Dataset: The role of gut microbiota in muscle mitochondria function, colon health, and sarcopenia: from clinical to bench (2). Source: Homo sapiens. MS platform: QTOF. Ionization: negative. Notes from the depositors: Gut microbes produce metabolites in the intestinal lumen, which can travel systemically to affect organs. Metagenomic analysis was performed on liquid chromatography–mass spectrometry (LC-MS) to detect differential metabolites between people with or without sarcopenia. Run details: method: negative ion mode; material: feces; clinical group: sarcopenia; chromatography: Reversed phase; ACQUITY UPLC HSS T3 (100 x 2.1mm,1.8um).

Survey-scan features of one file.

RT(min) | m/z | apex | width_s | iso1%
4.07 | 128.051 | 2.5e3 | 3 | 15
4.08 | 204.067 | 9.6e4 | 3 | 7
4.08 | 158.061 | 7.4e3 | 3 | 12
4.08 | 144.045 | 4.5e3 | 4 | 11
4.08 | 328.931 | 2.7e3 | 4 | 16
4.10 | 193.050 | 9.0e3 | 3 | 11
4.11 | 335.160 | 2.9e3 | 6 | 18
4.12 | 101.061 | 6.2e4 | 3 | 4
4.16 | 327.087 | 1.1e4 | 3 | 15
4.17 | 502.119 | 8.6e3 | 3 | 19
4.17 | 439.124 | 2.3e3 | 3 | 24
4.18 | 219.845 | 3.9e3 | 18 | -
4.20 | 265.108 | 2.4e3 | 3 | -
4.22 | 301.144 | 8.3e3 | 3 | 19
4.22 | 364.139 | 3.3e3 | 3 | 18
4.22 | 337.121 | 2.6e3 | 3 | 17
4.23 | 525.176 | 5.0e4 | 3 | 20
4.23 | 588.171 | 1.1e4 | 3 | 23
4.23 | 586.155 | 2.8e3 | 4 | 27
4.23 | 477.154 | 2.2e3 | 3 | 31
4.24 | 523.160 | 3.8e3 | 3 | 31
4.24 | 243.124 | 2.3e3 | 5 | 15
4.25 | 223.100 | 2.4e3 | 3 | -
4.25 | 241.144 | 2.3e3 | 3 | -
4.26 | 307.166 | 3.1e3 | 4 | 17
4.27 | 101.061 | 3.5e4 | 3 | 5
4.27 | 828.391 | 3.5e3 | 3 | 40
4.27 | 271.191 | 2.3e3 | 3 | -
4.28 | 315.124 | 6.6e4 | 3 | 12
4.28 | 378.119 | 1.0e4 | 3 | 17
4.28 | 241.123 | 2.4e3 | 3 | 19
4.28 | 351.100 | 2.0e3 | 3 | -
4.28 | 475.965 | 2.0e3 | 3 | 24
4.29 | 165.041 | 2.8e3 | 5 | -
4.32 | 287.056 | 2.3e3 | 4 | 17
4.33 | 165.072 | 1.4e4 | 3 | 8
4.33 | 121.082 | 1.1e4 | 3 | 10
4.33 | 263.096 | 3.1e3 | 3 | 17
4.36 | 307.166 | 2.8e3 | 3 | 16
4.39 | 558.160 | 1.0e4 | 3 | 24
4.39 | 265.108 | 6.5e3 | 3 | 12
4.39 | 531.141 | 3.5e3 | 3 | 26
4.39 | 447.144 | 2.3e3 | 3 | 29
4.39 | 241.073 | 3.3e4 | 3 | 9
4.39 | 495.165 | 1.7e4 | 3 | 23
4.39 | 493.149 | 6.6e3 | 4 | 24
4.40 | 235.000 | 1.4e4 | 3 | 9
4.40 | 649.286 | 4.3e3 | 3 | 35
4.40 | 174.997 | 2.8e3 | 4 | -
4.41 | 278.990 | 1.1e4 | 3 | 12
4.41 | 245.139 | 1.0e4 | 3 | 10
4.42 | 187.098 | 2.6e5 | 3 | 6
4.42 | 125.097 | 1.8e4 | 3 | 9
4.42 | 705.253 | 1.6e4 | 3 | 30
4.42 | 209.079 | 2.9e3 | 3 | -
4.42 | 768.248 | 2.8e3 | 3 | 40
4.43 | 173.082 | 3.7e3 | 3 | -
4.43 | 363.191 | 2.2e3 | 3 | -
4.43 | 703.237 | 2.0e3 | 4 | 45
4.44 | 331.155 | 2.3e4 | 4 | 16
4.44 | 367.131 | 6.5e3 | 4 | 17
4.44 | 394.150 | 1.8e4 | 4 | 18
4.44 | 261.161 | 7.0e3 | 3 | 14
4.45 | 329.103 | 1.1e4 | 3 | 20
4.45 | 337.176 | 7.8e3 | 3 | 17
4.45 | 285.113 | 7.2e3 | 3 | 16
4.45 | 305.150 | 3.6e3 | 3 | 21
4.45 | 241.123 | 3.1e3 | 3 | 17
4.45 | 392.098 | 2.8e3 | 4 | 21
4.46 | 487.236 | 5.1e3 | 3 | 24
4.48 | 381.191 | 9.2e3 | 3 | 17
4.49 | 235.139 | 3.7e3 | 3 | 17
4.50 | 609.328 | 2.5e3 | 5 | 36
4.51 | 197.808 | 4.5e3 | 15 | -
4.51 | 195.811 | 4.3e3 | 15 | -
4.51 | 219.845 | 3.5e3 | 14 | -
4.51 | 144.045 | 2.5e3 | 3 | -
4.51 | 221.843 | 2.3e3 | 14 | -
4.52 | 199.805 | 2.5e3 | 15 | -
4.53 | 261.161 | 5.8e3 | 3 | -
4.53 | 337.176 | 5.7e3 | 3 | -
4.53 | 312.145 | 5.0e3 | 6 | 16
4.53 | 305.150 | 3.7e3 | 3 | 19
4.56 | 279.090 | 2.9e3 | 3 | -
4.56 | 390.082 | 2.4e3 | 4 | 25
4.57 | 293.103 | 4.8e3 | 3 | 17
4.57 | 327.087 | 4.4e3 | 4 | 19
4.59 | 595.207 | 8.5e3 | 3 | 35
4.59 | 658.202 | 3.6e3 | 3 | 26
4.59 | 293.139 | 2.9e3 | 4 | 14
4.59 | 631.182 | 2.7e3 | 3 | 37
4.59 | 321.181 | 7.4e3 | 5 | 19
4.59 | 159.103 | 3.6e3 | 16 | -
4.59 | 357.157 | 3.5e3 | 5 | 19
4.59 | 384.177 | 2.9e3 | 5 | -
4.59 | 656.187 | 2.9e3 | 4 | 32
4.59 | 593.191 | 2.8e3 | 5 | 37
4.60 | 457.233 | 3.1e3 | 3 | 30
4.61 | 91.056 | 1.3e5 | 3 | 4
4.61 | 317.150 | 7.4e3 | 3 | 17
